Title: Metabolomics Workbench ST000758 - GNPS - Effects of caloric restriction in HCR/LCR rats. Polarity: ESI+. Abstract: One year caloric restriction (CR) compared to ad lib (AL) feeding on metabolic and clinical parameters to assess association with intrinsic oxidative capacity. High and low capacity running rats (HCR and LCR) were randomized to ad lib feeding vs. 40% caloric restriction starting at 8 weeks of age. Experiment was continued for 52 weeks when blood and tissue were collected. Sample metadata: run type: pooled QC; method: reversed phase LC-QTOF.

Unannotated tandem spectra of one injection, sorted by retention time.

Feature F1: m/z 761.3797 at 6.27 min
| Product m/z | height (%) |
| --- | --- |
| 184.0736 | 100 |
| 185.0766 | 51 |
| 186.0777 | 37 |
| 759.1292 | 6 |
| 187.0804 | 5 |
| 125.0000 | 3 |

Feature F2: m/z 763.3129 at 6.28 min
| Product m/z | height (%) |
| --- | --- |
| 184.0733 | 100 |
| 186.0779 | 64 |
| 185.0765 | 50 |
| 187.0822 | 20 |
| 760.5775 | 11 |

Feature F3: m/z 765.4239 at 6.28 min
| Product m/z | height (%) |
| --- | --- |
| 624.5066 | 100 |
| 580.5370 | 42 |
| 623.5023 | 8 |
| 579.5331 | 6 |

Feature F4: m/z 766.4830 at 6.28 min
| Product m/z | height (%) |
| --- | --- |
| 758.5688 | 100 |
| 184.0734 | 31 |
| 625.5103 | 20 |
| 581.5374 | 7 |
| 624.5044 | 3 |
| 580.5344 | 2 |
| 623.5071 | 2 |

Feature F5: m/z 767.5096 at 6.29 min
| Product m/z | height (%) |
| --- | --- |
| 758.5668 | 100 |
| 759.5704 | 78 |
| 184.0734 | 24 |
| 760.5735 | 5 |
| 185.0762 | 3 |
| 756.1365 | 2 |

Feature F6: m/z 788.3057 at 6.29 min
| Product m/z | height (%) |
| --- | --- |
| 184.0730 | 100 |
| 758.5686 | 93 |
| 783.5786 | 48 |
| 759.5646 | 47 |
| 782.5633 | 30 |
| 185.0763 | 27 |
| 603.5315 | 18 |
| 782.5786 | 14 |
| 784.5814 | 13 |
| 186.0746 | 12 |

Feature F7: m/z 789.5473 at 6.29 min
| Product m/z | height (%) |
| --- | --- |
| 789.5461 | 100 |
| 478.3341 | 10 |
| 526.3317 | 8 |
| 661.4202 | 7 |
| 502.3301 | 5 |
| 184.0730 | 5 |
| 575.4968 | 4 |
| 759.5717 | 3 |
| 785.5769 | 3 |
| 760.5494 | 3 |

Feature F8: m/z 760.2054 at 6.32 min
| Product m/z | height (%) |
| --- | --- |
| 184.0735 | 100 |
| 185.0767 | 35 |
| 186.0780 | 10 |
| 125.0002 | 6 |
| 758.1294 | 4 |
| 86.0977 | 2 |
| 757.1289 | 2 |
| 497.3416 | 1 |

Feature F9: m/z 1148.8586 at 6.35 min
| Product m/z | height (%) |
| --- | --- |
| 758.5681 | 100 |
| 759.5709 | 17 |
| 782.5649 | 15 |
| 780.5500 | 15 |
| 781.5538 | 10 |
| 184.0737 | 7 |
| 746.5704 | 7 |
| 747.5706 | 4 |
| 808.5892 | 3 |
| 721.4807 | 1 |

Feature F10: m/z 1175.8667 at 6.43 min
| Product m/z | height (%) |
| --- | --- |
| 784.5834 | 100 |
| 785.5885 | 29 |
| 808.5814 | 14 |
| 758.5661 | 12 |
| 759.5762 | 8 |
| 809.5861 | 8 |
| 782.5731 | 7 |
| 184.0734 | 7 |
| 1175.8571 | 5 |
| 786.5917 | 4 |

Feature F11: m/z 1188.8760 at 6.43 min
| Product m/z | height (%) |
| --- | --- |
| 784.5825 | 100 |
| 785.5859 | 57 |
| 808.5797 | 50 |
| 809.5856 | 30 |
| 184.0734 | 9 |
| 786.5854 | 7 |
| 810.5912 | 4 |
| 806.5656 | 3 |
| 807.5856 | 2 |
| 834.5988 | 2 |

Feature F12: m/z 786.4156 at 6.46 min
| Product m/z | height (%) |
| --- | --- |
| 184.0741 | 100 |
| 185.0769 | 54 |
| 186.0785 | 26 |
| 784.0639 | 16 |
| 125.0004 | 5 |
| 784.5862 | 2 |
| 86.0981 | 2 |

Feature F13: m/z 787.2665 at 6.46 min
| Product m/z | height (%) |
| --- | --- |
| 184.0741 | 100 |
| 185.0771 | 39 |
| 784.5853 | 32 |
| 772.5845 | 28 |
| 186.0785 | 25 |
| 785.5876 | 7 |
| 773.5853 | 6 |
| 785.0666 | 4 |
| 125.0008 | 3 |
| 187.0822 | 3 |

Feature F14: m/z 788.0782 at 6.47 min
| Product m/z | height (%) |
| --- | --- |
| 184.0741 | 100 |
| 185.0768 | 35 |
| 785.5867 | 27 |
| 186.0782 | 25 |
| 773.5888 | 22 |
| 784.5863 | 18 |
| 772.5886 | 15 |
| 774.5915 | 10 |
| 125.0008 | 4 |
| 785.0632 | 3 |

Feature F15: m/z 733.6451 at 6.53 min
| Product m/z | height (%) |
| --- | --- |
| 184.0734 | 100 |
| 185.0762 | 34 |
| 186.0777 | 14 |
| 715.5999 | 4 |
| 731.2637 | 3 |
| 124.9997 | 2 |

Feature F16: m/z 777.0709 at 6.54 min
| Product m/z | height (%) |
| --- | --- |
| 777.0656 | 100 |
| 184.0721 | 12 |
| 601.5112 | 6 |
| 734.5684 | 5 |
| 767.5808 | 5 |
| 735.5634 | 5 |
| 718.5647 | 4 |
| 528.3377 | 4 |
| 710.4922 | 4 |
| 185.0742 | 3 |

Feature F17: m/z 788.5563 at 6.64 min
| Product m/z | height (%) |
| --- | --- |
| 184.0738 | 100 |
| 760.5856 | 78 |
| 761.5881 | 48 |
| 185.0766 | 22 |
| 186.0780 | 16 |
| 773.5874 | 15 |
| 729.4799 | 14 |
| 785.5895 | 13 |
| 768.5892 | 13 |
| 762.5878 | 13 |

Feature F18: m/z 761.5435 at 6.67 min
| Product m/z | height (%) |
| --- | --- |
| 184.0735 | 100 |
| 185.0760 | 41 |
| 759.1456 | 23 |
| 125.0004 | 9 |
| 184.9625 | 8 |
| 497.3420 | 5 |
| 184.8500 | 4 |
| 86.0980 | 4 |
| 496.3384 | 4 |
| 578.5209 | 3 |

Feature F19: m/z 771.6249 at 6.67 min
| Product m/z | height (%) |
| --- | --- |
| 184.0736 | 100 |
| 760.5825 | 100 |
| 185.0766 | 27 |
| 761.5857 | 26 |
| 762.5903 | 26 |
| 186.0777 | 17 |
| 763.5919 | 16 |
| 723.4893 | 12 |
| 764.5943 | 9 |
| 599.4998 | 8 |

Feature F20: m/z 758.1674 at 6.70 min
| Product m/z | height (%) |
| --- | --- |
| 184.0736 | 100 |
| 185.0759 | 4 |
| 124.9994 | 3 |
| 86.0982 | 1 |

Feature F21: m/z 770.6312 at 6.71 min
| Product m/z | height (%) |
| --- | --- |
| 184.0737 | 100 |
| 761.5874 | 70 |
| 762.5896 | 61 |
| 760.5826 | 32 |
| 763.5909 | 24 |
| 185.0763 | 11 |
| 186.0774 | 4 |
| 768.1277 | 4 |
| 124.9995 | 2 |
| 629.5440 | 2 |

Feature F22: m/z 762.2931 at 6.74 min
| Product m/z | height (%) |
| --- | --- |
| 184.0738 | 100 |
| 185.0769 | 42 |
| 186.0784 | 17 |
| 760.1400 | 7 |
| 125.0005 | 5 |
| 86.0982 | 1 |
| 497.3441 | 1 |

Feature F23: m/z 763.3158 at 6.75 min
| Product m/z | height (%) |
| --- | --- |
| 184.0739 | 100 |
| 185.0764 | 40 |
| 186.0782 | 29 |
| 760.5861 | 5 |
| 761.1501 | 5 |
| 187.0807 | 3 |
| 748.5850 | 3 |

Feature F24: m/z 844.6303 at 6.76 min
| Product m/z | height (%) |
| --- | --- |
| 844.6202 | 100 |
| 786.5930 | 32 |
| 184.0730 | 22 |
| 835.6030 | 14 |
| 836.6111 | 14 |
| 837.6137 | 7 |
| 834.6006 | 6 |
| 757.6240 | 1 |
| 841.8990 | 1 |

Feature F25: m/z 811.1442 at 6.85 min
| Product m/z | height (%) |
| --- | --- |
| 184.0736 | 100 |
| 185.0763 | 14 |
| 125.0004 | 8 |
| 807.9952 | 5 |
| 808.9984 | 5 |
| 86.0981 | 3 |
| 524.3719 | 3 |
| 166.0629 | 1 |
| 526.3301 | 1 |

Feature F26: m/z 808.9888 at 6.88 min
| Product m/z | height (%) |
| --- | --- |
| 184.0732 | 100 |
| 788.6032 | 65 |
| 787.6036 | 60 |
| 749.5052 | 34 |
| 786.5994 | 29 |
| 789.6085 | 28 |
| 625.5157 | 26 |
| 603.5359 | 7 |
| 185.0764 | 7 |
| 790.6116 | 4 |

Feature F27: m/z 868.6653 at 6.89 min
| Product m/z | height (%) |
| --- | --- |
| 810.5973 | 100 |
| 868.6550 | 17 |
| 184.0730 | 10 |
| 502.3267 | 1 |

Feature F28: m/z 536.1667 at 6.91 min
| Product m/z | height (%) |
| --- | --- |
| 536.1673 | 100 |
| 281.0516 | 91 |
| 503.1066 | 42 |
| 519.1403 | 34 |
| 415.0378 | 30 |
| 299.0618 | 18 |
| 326.9667 | 18 |
| 341.0193 | 12 |
| 147.0658 | 10 |
| 221.0844 | 8 |

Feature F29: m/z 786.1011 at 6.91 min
| Product m/z | height (%) |
| --- | --- |
| 184.0736 | 100 |
| 784.0735 | 18 |
| 125.0002 | 8 |
| 524.3694 | 6 |
| 86.0981 | 3 |
| 502.3291 | 3 |
| 603.5338 | 2 |
| 184.9616 | 2 |
| 506.3594 | 2 |

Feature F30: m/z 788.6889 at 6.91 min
| Product m/z | height (%) |
| --- | --- |
| 184.0736 | 100 |
| 185.0764 | 59 |
| 186.0781 | 33 |
| 786.0785 | 21 |
| 125.0005 | 6 |
| 86.0980 | 3 |
| 525.3747 | 3 |
| 526.3795 | 3 |
| 605.5430 | 2 |

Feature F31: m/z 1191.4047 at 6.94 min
| Product m/z | height (%) |
| --- | --- |
| 786.6016 | 100 |
| 810.6007 | 48 |
| 787.6025 | 20 |
| 811.6017 | 8 |
| 184.0732 | 6 |
| 809.5828 | 5 |
| 808.5812 | 4 |
| 788.6062 | 2 |
| 774.5968 | 2 |
| 775.6031 | 2 |

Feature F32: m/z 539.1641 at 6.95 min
| Product m/z | height (%) |
| --- | --- |
| 539.1623 | 100 |
| 506.1059 | 41 |
| 522.1357 | 24 |
| 282.0493 | 21 |
| 283.0508 | 20 |
| 284.0492 | 16 |
| 418.0341 | 11 |
| 281.0510 | 11 |
| 301.0539 | 5 |
| 417.0386 | 5 |

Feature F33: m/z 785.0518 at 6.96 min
| Product m/z | height (%) |
| --- | --- |
| 184.0732 | 100 |
| 185.0775 | 8 |
| 124.9991 | 3 |
| 782.5780 | 2 |

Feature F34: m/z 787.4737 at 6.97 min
| Product m/z | height (%) |
| --- | --- |
| 184.0734 | 100 |
| 185.0762 | 42 |
| 785.0762 | 24 |
| 125.0002 | 7 |
| 525.3737 | 4 |
| 184.9622 | 4 |
| 524.3696 | 3 |
| 86.0978 | 3 |
| 604.5370 | 2 |
| 503.3328 | 2 |

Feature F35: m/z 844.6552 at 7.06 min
| Product m/z | height (%) |
| --- | --- |
| 786.6021 | 100 |
| 184.0735 | 16 |

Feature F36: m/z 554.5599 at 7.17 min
| Product m/z | height (%) |
| --- | --- |
| 536.5309 | 100 |
| 265.2720 | 36 |
| 264.2685 | 22 |
| 266.2755 | 19 |
| 518.5199 | 10 |
| 283.2832 | 5 |
| 253.2712 | 3 |
| 534.5255 | 3 |
| 282.2793 | 3 |
| 506.5204 | 3 |

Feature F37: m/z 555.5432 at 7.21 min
| Product m/z | height (%) |
| --- | --- |
| 537.5356 | 100 |
| 265.2722 | 33 |
| 266.2757 | 24 |
| 555.5405 | 21 |
| 264.2694 | 15 |
| 519.5176 | 10 |
| 267.2783 | 7 |
| 283.2860 | 5 |
| 284.2866 | 5 |
| 535.5226 | 4 |

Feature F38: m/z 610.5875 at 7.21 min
| Product m/z | height (%) |
| --- | --- |
| 610.5874 | 100 |
| 575.4950 | 39 |
| 59.0626 | 13 |
| 311.2582 | 4 |
| 593.5081 | 4 |
| 534.5284 | 4 |
| 312.2607 | 3 |
| 313.2572 | 3 |
| 552.5350 | 3 |
| 339.2827 | 3 |

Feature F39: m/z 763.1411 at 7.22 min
| Product m/z | height (%) |
| --- | --- |
| 184.0736 | 100 |
| 185.0764 | 8 |
| 124.9997 | 4 |
| 86.0975 | 2 |
| 761.1526 | 2 |
| 760.1546 | 2 |
| 510.3551 | 1 |

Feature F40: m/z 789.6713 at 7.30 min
| Product m/z | height (%) |
| --- | --- |
| 184.0733 | 100 |
| 185.0762 | 38 |
| 787.0810 | 15 |
| 125.0000 | 5 |
| 525.3738 | 2 |
| 86.0983 | 2 |

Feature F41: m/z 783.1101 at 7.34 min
| Product m/z | height (%) |
| --- | --- |
| 184.0735 | 100 |
| 641.5843 | 14 |
| 760.5903 | 13 |
| 760.5609 | 9 |
| 723.5538 | 9 |
| 185.0756 | 6 |
| 184.0967 | 5 |
| 762.5812 | 4 |
| 613.5587 | 4 |
| 762.6073 | 3 |

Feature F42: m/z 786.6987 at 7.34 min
| Product m/z | height (%) |
| --- | --- |
| 184.0738 | 100 |
| 185.0767 | 24 |
| 768.6408 | 9 |
| 784.1238 | 6 |
| 125.0001 | 3 |
| 86.0976 | 2 |

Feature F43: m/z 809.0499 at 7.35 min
| Product m/z | height (%) |
| --- | --- |
| 749.5638 | 100 |
| 625.5702 | 63 |
| 184.0732 | 52 |
| 788.6148 | 27 |
| 624.5624 | 13 |
| 748.5661 | 11 |
| 580.5381 | 11 |
| 789.6238 | 7 |
| 750.5626 | 5 |
| 721.5475 | 5 |

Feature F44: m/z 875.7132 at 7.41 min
| Product m/z | height (%) |
| --- | --- |
| 788.6146 | 100 |
| 184.0737 | 12 |

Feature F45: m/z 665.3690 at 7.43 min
| Product m/z | height (%) |
| --- | --- |
| 567.2636 | 100 |
| 665.3742 | 75 |
| 623.3264 | 50 |
| 511.1992 | 19 |
| 215.1418 | 17 |
| 417.1636 | 10 |
| 315.1446 | 8 |
| 361.0914 | 5 |
| 605.3054 | 5 |
| 259.0716 | 5 |

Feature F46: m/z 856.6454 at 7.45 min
| Product m/z | height (%) |
| --- | --- |
| 856.6395 | 100 |
| 798.6356 | 30 |
| 184.0731 | 12 |
| 796.6387 | 9 |
| 737.5527 | 2 |
| 848.6508 | 2 |
| 797.6292 | 2 |
| 613.5757 | 1 |
| 797.5970 | 1 |
| 796.5081 | 1 |

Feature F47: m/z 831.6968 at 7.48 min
| Product m/z | height (%) |
| --- | --- |
| 831.6933 | 100 |
| 184.0736 | 24 |
| 773.6479 | 16 |
| 813.6786 | 1 |

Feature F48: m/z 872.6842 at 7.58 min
| Product m/z | height (%) |
| --- | --- |
| 814.6340 | 100 |
| 184.0737 | 19 |
| 813.5685 | 3 |

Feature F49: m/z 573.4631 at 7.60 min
| Product m/z | height (%) |
| --- | --- |
| 573.4702 | 100 |
| 538.4921 | 53 |
| 59.0632 | 17 |
| 299.2532 | 12 |
| 313.2716 | 12 |
| 314.2717 | 7 |
| 299.2732 | 4 |
| 313.2836 | 2 |

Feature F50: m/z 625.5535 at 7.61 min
| Product m/z | height (%) |
| --- | --- |
| 625.5541 | 100 |
| 496.2754 | 17 |
| 59.0629 | 13 |
| 608.5273 | 13 |
| 337.2859 | 2 |
| 59.0573 | 2 |
| 59.0694 | 2 |

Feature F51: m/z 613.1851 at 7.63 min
| Product m/z | height (%) |
| --- | --- |
| 613.1833 | 100 |
| 358.0694 | 16 |
| 357.0645 | 14 |
| 577.5094 | 12 |
| 356.0689 | 11 |
| 578.5100 | 7 |
| 355.0726 | 6 |
| 315.2835 | 5 |
| 580.1219 | 4 |
| 221.0850 | 4 |

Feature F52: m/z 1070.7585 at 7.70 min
| Product m/z | height (%) |
| --- | --- |
| 663.4537 | 100 |
| 680.4787 | 24 |
| 1070.7606 | 12 |
| 607.3918 | 12 |
| 1010.6276 | 8 |
| 551.3400 | 3 |
| 787.6527 | 2 |
| 787.6935 | 2 |
| 810.6789 | 1 |
| 661.3498 | 1 |

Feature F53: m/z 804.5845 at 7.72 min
| Product m/z | height (%) |
| --- | --- |
| 804.5947 | 100 |
| 385.2747 | 35 |
| 420.3230 | 17 |
| 663.5733 | 14 |
| 787.6936 | 7 |
| 734.6337 | 5 |
| 793.6721 | 4 |
| 794.6962 | 4 |
| 184.0724 | 4 |
| 788.6638 | 4 |

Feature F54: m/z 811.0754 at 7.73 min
| Product m/z | height (%) |
| --- | --- |
| 751.5801 | 100 |
| 627.5880 | 65 |
| 184.0736 | 20 |
| 626.5840 | 20 |
| 750.5721 | 9 |
| 787.6454 | 4 |
| 586.5909 | 4 |
| 750.5973 | 4 |
| 787.6827 | 4 |
| 628.5722 | 2 |

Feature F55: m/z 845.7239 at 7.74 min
| Product m/z | height (%) |
| --- | --- |
| 787.6677 | 100 |
| 845.7184 | 19 |
| 184.0736 | 16 |

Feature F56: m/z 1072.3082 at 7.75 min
| Product m/z | height (%) |
| --- | --- |
| 1072.3033 | 100 |
| 664.4696 | 14 |
| 355.0690 | 13 |
| 429.0976 | 12 |
| 1037.2830 | 11 |
| 445.1205 | 10 |
| 503.1107 | 10 |
| 281.0500 | 7 |
| 371.1028 | 6 |
| 1037.2478 | 6 |

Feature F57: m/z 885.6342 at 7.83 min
| Product m/z | height (%) |
| --- | --- |
| 885.6361 | 100 |
| 827.6873 | 48 |
| 184.0737 | 7 |
| 766.5494 | 4 |
| 826.5610 | 2 |
| 826.6698 | 2 |
| 798.6405 | 1 |
| 736.5157 | 1 |
| 528.3143 | 1 |
| 494.2860 | 1 |

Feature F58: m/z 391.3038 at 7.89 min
| Product m/z | height (%) |
| --- | --- |
| 149.0242 | 100 |
| 167.0347 | 14 |
| 279.1596 | 9 |
| 113.1337 | 3 |
| 71.0878 | 3 |
| 261.1504 | 2 |
| 57.0735 | 2 |
| 121.0298 | 2 |

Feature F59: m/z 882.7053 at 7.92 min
| Product m/z | height (%) |
| --- | --- |
| 824.6508 | 100 |
| 882.7028 | 30 |
| 184.0721 | 12 |
| 464.3468 | 5 |
| 524.3616 | 4 |
| 464.3231 | 1 |
| 823.6402 | 1 |
| 601.5116 | 1 |
| 830.6708 | 1 |
| 830.1532 | 1 |

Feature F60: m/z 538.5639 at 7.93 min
| Product m/z | height (%) |
| --- | --- |
| 538.5572 | 100 |
| 281.0475 | 37 |
| 521.5226 | 32 |
| 59.0622 | 26 |
| 521.5484 | 19 |
| 521.4985 | 13 |
| 95.0916 | 8 |
| 282.0509 | 5 |
| 264.2691 | 4 |

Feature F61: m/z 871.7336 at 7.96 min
| Product m/z | height (%) |
| --- | --- |
| 813.6825 | 100 |
| 871.7336 | 16 |
| 184.0742 | 14 |
| 813.6127 | 3 |
| 811.6505 | 2 |
| 811.6772 | 1 |

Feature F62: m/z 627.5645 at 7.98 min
| Product m/z | height (%) |
| --- | --- |
| 59.0632 | 100 |
| 355.0675 | 60 |
| 328.2511 | 27 |
| 237.1089 | 23 |
| 592.5221 | 18 |
| 339.2931 | 7 |

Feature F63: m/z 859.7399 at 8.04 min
| Product m/z | height (%) |
| --- | --- |
| 801.6835 | 100 |
| 859.7296 | 19 |
| 184.0735 | 17 |
| 783.6751 | 3 |
| 842.5944 | 2 |

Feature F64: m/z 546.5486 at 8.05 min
| Product m/z | height (%) |
| --- | --- |
| 546.5420 | 100 |
| 151.0954 | 49 |
| 89.0602 | 11 |
| 333.3023 | 9 |
| 427.3059 | 7 |
| 133.0853 | 5 |
| 347.3156 | 4 |
| 335.2607 | 4 |
| 529.5132 | 4 |
| 285.2472 | 1 |

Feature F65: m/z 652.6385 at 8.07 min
| Product m/z | height (%) |
| --- | --- |
| 652.6301 | 100 |
| 355.2800 | 32 |
| 617.5525 | 21 |
| 339.2901 | 21 |
| 634.6152 | 19 |
| 379.2827 | 16 |
| 355.3239 | 16 |
| 435.3482 | 15 |
| 519.4465 | 14 |
| 491.4030 | 11 |

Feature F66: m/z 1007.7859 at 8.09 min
| Product m/z | height (%) |
| --- | --- |
| 617.5104 | 100 |
| 413.2657 | 71 |
| 1007.7934 | 59 |
| 301.1371 | 3 |
| 616.5591 | 2 |

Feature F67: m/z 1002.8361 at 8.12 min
| Product m/z | height (%) |
| --- | --- |
| 391.2837 | 100 |
| 577.5191 | 83 |
| 612.5514 | 47 |
| 1002.8358 | 32 |
| 149.0235 | 13 |
| 313.2737 | 7 |
| 279.1616 | 7 |
| 408.3108 | 6 |
| 595.5222 | 5 |
| 644.5275 | 5 |

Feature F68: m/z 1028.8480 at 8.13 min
| Product m/z | height (%) |
| --- | --- |
| 603.5313 | 100 |
| 638.5701 | 73 |
| 391.2834 | 67 |
| 1028.8469 | 22 |
| 339.2897 | 17 |
| 149.0235 | 9 |
| 621.5450 | 6 |
| 279.1589 | 4 |
| 167.0335 | 3 |
| 261.1497 | 2 |

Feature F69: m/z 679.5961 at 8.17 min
| Product m/z | height (%) |
| --- | --- |
| 679.5916 | 100 |
| 59.0630 | 19 |
| 668.6041 | 2 |
| 602.5375 | 2 |
| 382.3003 | 2 |
| 380.2939 | 2 |
| 379.2818 | 2 |
| 381.2931 | 1 |
| 662.4543 | 1 |
| 602.5063 | 1 |

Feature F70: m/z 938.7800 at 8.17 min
| Product m/z | height (%) |
| --- | --- |
| 391.2840 | 100 |
| 548.5012 | 56 |
| 475.4122 | 34 |
| 938.7767 | 24 |
| 419.3525 | 20 |
| 149.0228 | 14 |
| 279.1596 | 7 |
| 531.4762 | 7 |
| 167.0329 | 5 |
| 261.1480 | 4 |

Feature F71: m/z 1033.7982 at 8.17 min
| Product m/z | height (%) |
| --- | --- |
| 643.5248 | 100 |
| 1033.8013 | 47 |
| 413.2679 | 30 |
| 643.5851 | 6 |
| 837.6687 | 5 |
| 642.5660 | 3 |
| 642.5939 | 2 |

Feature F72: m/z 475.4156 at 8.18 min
| Product m/z | height (%) |
| --- | --- |
| 419.3513 | 100 |
| 149.0594 | 85 |
| 475.4209 | 73 |
| 107.0495 | 71 |
| 167.0727 | 41 |
| 163.1110 | 29 |
| 147.0819 | 7 |
| 419.2387 | 5 |
| 205.1243 | 5 |
| 223.1232 | 4 |

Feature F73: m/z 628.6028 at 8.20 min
| Product m/z | height (%) |
| --- | --- |
| 628.5956 | 100 |
| 593.5488 | 16 |
| 262.2495 | 14 |
| 264.2682 | 11 |
| 371.1029 | 7 |
| 280.2672 | 6 |
| 611.5540 | 4 |
| 328.2956 | 4 |
| 411.3631 | 3 |
| 282.2752 | 3 |

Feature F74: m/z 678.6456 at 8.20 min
| Product m/z | height (%) |
| --- | --- |
| 618.1537 | 100 |
| 379.2809 | 70 |
| 601.5139 | 41 |
| 661.4410 | 36 |
| 381.2973 | 32 |
| 661.5535 | 29 |
| 247.2067 | 17 |
| 580.5483 | 13 |
| 59.0613 | 13 |

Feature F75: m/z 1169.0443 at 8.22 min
| Product m/z | height (%) |
| --- | --- |
| 603.5363 | 100 |
| 638.5748 | 99 |
| 548.5025 | 43 |
| 475.4149 | 38 |
| 419.3529 | 21 |
| 1169.0487 | 12 |
| 531.4865 | 11 |
| 621.5453 | 9 |
| 339.2923 | 7 |
| 838.6976 | 6 |

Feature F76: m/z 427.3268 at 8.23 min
| Product m/z | height (%) |
| --- | --- |
| 427.3282 | 100 |
| 162.9479 | 17 |
| 418.3242 | 12 |
| 264.2733 | 7 |
| 118.9222 | 4 |
| 60.0475 | 2 |

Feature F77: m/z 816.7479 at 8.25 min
| Product m/z | height (%) |
| --- | --- |
| 184.0741 | 100 |
| 185.0773 | 28 |
| 798.6943 | 11 |
| 814.0802 | 7 |
| 125.0005 | 4 |
| 86.0978 | 2 |

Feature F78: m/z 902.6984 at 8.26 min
| Product m/z | height (%) |
| --- | --- |
| 902.6979 | 100 |
| 815.6979 | 14 |
| 184.0735 | 11 |
| 899.7951 | 1 |
| 719.6228 | 1 |

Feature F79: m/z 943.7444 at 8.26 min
| Product m/z | height (%) |
| --- | --- |
| 413.2664 | 100 |
| 943.7408 | 41 |
| 553.4591 | 36 |
| 184.0702 | 2 |
| 446.3870 | 2 |

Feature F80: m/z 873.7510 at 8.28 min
| Product m/z | height (%) |
| --- | --- |
| 815.7001 | 100 |
| 873.7520 | 16 |
| 184.0737 | 14 |

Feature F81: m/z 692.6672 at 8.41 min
| Product m/z | height (%) |
| --- | --- |
| 692.6647 | 100 |
| 59.0629 | 10 |
| 674.6327 | 3 |
| 657.5811 | 2 |
| 616.6134 | 2 |
| 657.5615 | 2 |
| 634.6079 | 2 |
| 369.3486 | 1 |
| 657.6481 | 1 |
| 616.5882 | 1 |

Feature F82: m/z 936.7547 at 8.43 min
| Product m/z | height (%) |
| --- | --- |
| 878.7017 | 100 |
| 936.7459 | 62 |
| 391.2843 | 34 |
| 529.4607 | 20 |
| 184.0740 | 8 |
| 149.0240 | 6 |
| 546.4904 | 5 |
| 851.6996 | 5 |
| 883.7898 | 3 |
| 603.5417 | 3 |

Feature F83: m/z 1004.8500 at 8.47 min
| Product m/z | height (%) |
| --- | --- |
| 391.2852 | 100 |
| 579.5359 | 64 |
| 1004.8585 | 29 |
| 614.5614 | 26 |
| 149.0243 | 17 |
| 622.6161 | 13 |
| 579.5634 | 9 |
| 960.6613 | 9 |
| 604.6072 | 8 |
| 279.1589 | 7 |

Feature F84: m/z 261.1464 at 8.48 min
| Product m/z | height (%) |
| --- | --- |
| 98.9774 | 100 |
| 140.0021 | 25 |
| 159.0057 | 25 |
| 99.9815 | 22 |
| 166.1005 | 17 |
| 141.0421 | 16 |
| 141.0077 | 12 |
| 159.0337 | 10 |
| 54.9904 | 10 |
| 261.1433 | 5 |

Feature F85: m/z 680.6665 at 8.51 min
| Product m/z | height (%) |
| --- | --- |
| 680.6676 | 100 |
| 663.4557 | 33 |
| 59.0628 | 13 |
| 607.3918 | 13 |
| 551.3295 | 11 |
| 495.2687 | 10 |
| 383.3177 | 8 |
| 381.3004 | 7 |
| 463.3772 | 4 |
| 575.5043 | 4 |

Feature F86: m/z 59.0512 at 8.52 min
| Product m/z | height (%) |
| --- | --- |
| 59.0620 | 100 |
| 59.0512 | 16 |
| 59.5105 | 1 |

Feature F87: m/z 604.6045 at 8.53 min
| Product m/z | height (%) |
| --- | --- |
| 604.5986 | 100 |
| 264.2692 | 28 |
| 236.2387 | 13 |
| 586.5899 | 6 |
| 282.2805 | 4 |
| 252.2701 | 3 |
| 250.2551 | 2 |
| 254.2475 | 2 |
| 574.5908 | 1 |
| 224.2400 | 1 |

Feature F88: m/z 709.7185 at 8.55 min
| Product m/z | height (%) |
| --- | --- |
| 709.7162 | 100 |
| 88.1130 | 26 |
| 604.6028 | 24 |
| 264.2684 | 6 |
| 622.6014 | 4 |
| 692.4743 | 4 |
| 236.2417 | 4 |
| 622.6259 | 3 |
| 369.3522 | 3 |
| 574.5840 | 2 |

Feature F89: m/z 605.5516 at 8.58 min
| Product m/z | height (%) |
| --- | --- |
| 605.5522 | 100 |
| 236.2377 | 9 |
| 264.2656 | 3 |
| 265.2601 | 2 |
| 575.5846 | 2 |
| 109.1035 | 2 |
| 237.2458 | 2 |
| 254.2483 | 2 |
| 85.1044 | 2 |
| 97.1028 | 1 |

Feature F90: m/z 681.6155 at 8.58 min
| Product m/z | height (%) |
| --- | --- |
| 664.4529 | 100 |
| 608.3933 | 41 |
| 496.2714 | 40 |
| 552.3364 | 28 |
| 408.3194 | 24 |
| 576.5157 | 24 |
| 383.3210 | 20 |
| 551.3234 | 17 |
| 384.3236 | 17 |
| 381.3055 | 14 |

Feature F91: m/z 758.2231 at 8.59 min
| Product m/z | height (%) |
| --- | --- |
| 758.2194 | 100 |
| 281.0514 | 24 |
| 503.1065 | 24 |
| 429.0885 | 16 |
| 341.0178 | 12 |
| 355.0703 | 10 |
| 415.0360 | 10 |
| 299.0614 | 6 |
| 221.0835 | 6 |
| 359.0273 | 3 |

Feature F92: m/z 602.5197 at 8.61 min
| Product m/z | height (%) |
| --- | --- |
| 602.5190 | 100 |
| 88.1124 | 78 |
| 195.1241 | 24 |
| 585.4351 | 21 |
| 567.5229 | 20 |
| 469.3508 | 9 |
| 119.0633 | 5 |

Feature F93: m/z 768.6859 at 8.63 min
| Product m/z | height (%) |
| --- | --- |
| 768.6847 | 100 |
| 627.5391 | 15 |
| 88.1127 | 14 |
| 184.0729 | 13 |
| 495.4143 | 6 |
| 579.5331 | 4 |
| 751.5745 | 3 |
| 310.3117 | 3 |
| 119.0250 | 3 |
| 708.5497 | 2 |

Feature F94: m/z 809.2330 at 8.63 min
| Product m/z | height (%) |
| --- | --- |
| 809.2219 | 100 |
| 184.0750 | 61 |
| 749.5726 | 42 |
| 749.6295 | 32 |
| 750.5854 | 24 |
| 773.7773 | 21 |
| 69.0476 | 19 |
| 386.2716 | 11 |
| 265.2722 | 3 |
| 59.0642 | 3 |

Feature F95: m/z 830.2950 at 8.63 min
| Product m/z | height (%) |
| --- | --- |
| 830.2941 | 100 |
| 184.0737 | 55 |
| 88.1134 | 16 |
| 185.0823 | 8 |
| 575.5009 | 1 |

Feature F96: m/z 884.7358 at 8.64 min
| Product m/z | height (%) |
| --- | --- |
| 849.6937 | 100 |
| 571.4675 | 14 |
| 824.5743 | 13 |
| 593.4430 | 13 |
| 573.4827 | 11 |
| 849.7336 | 11 |
| 670.6180 | 11 |
| 866.7404 | 9 |
| 849.7698 | 9 |
| 259.2098 | 9 |

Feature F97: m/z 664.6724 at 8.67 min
| Product m/z | height (%) |
| --- | --- |
| 646.6402 | 100 |
| 664.6707 | 69 |
| 608.3994 | 34 |
| 647.5532 | 16 |
| 279.2842 | 14 |
| 628.6330 | 11 |
| 629.5481 | 10 |
| 496.2585 | 9 |
| 59.0640 | 8 |
| 280.2878 | 7 |

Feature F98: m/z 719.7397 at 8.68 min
| Product m/z | height (%) |
| --- | --- |
| 719.7325 | 100 |
| 88.1136 | 99 |
| 702.5563 | 67 |
| 370.3611 | 43 |
| 369.3477 | 42 |
| 632.6209 | 32 |
| 589.4539 | 31 |
| 575.4613 | 31 |
| 631.4589 | 24 |
| 593.4647 | 23 |

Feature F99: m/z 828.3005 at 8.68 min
| Product m/z | height (%) |
| --- | --- |
| 184.0711 | 100 |
| 828.2945 | 100 |
| 88.1123 | 35 |
| 809.7285 | 23 |
| 768.5695 | 23 |
| 768.6243 | 23 |
| 645.4829 | 14 |
| 566.4503 | 13 |

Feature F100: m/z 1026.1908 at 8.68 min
| Product m/z | height (%) |
| --- | --- |
| 1026.1934 | 100 |
| 905.0571 | 20 |
| 993.1400 | 19 |
| 1009.1423 | 13 |
| 905.0853 | 13 |
| 816.9985 | 9 |
| 1009.1747 | 9 |
| 816.9771 | 8 |
| 993.0924 | 7 |
| 728.9013 | 7 |
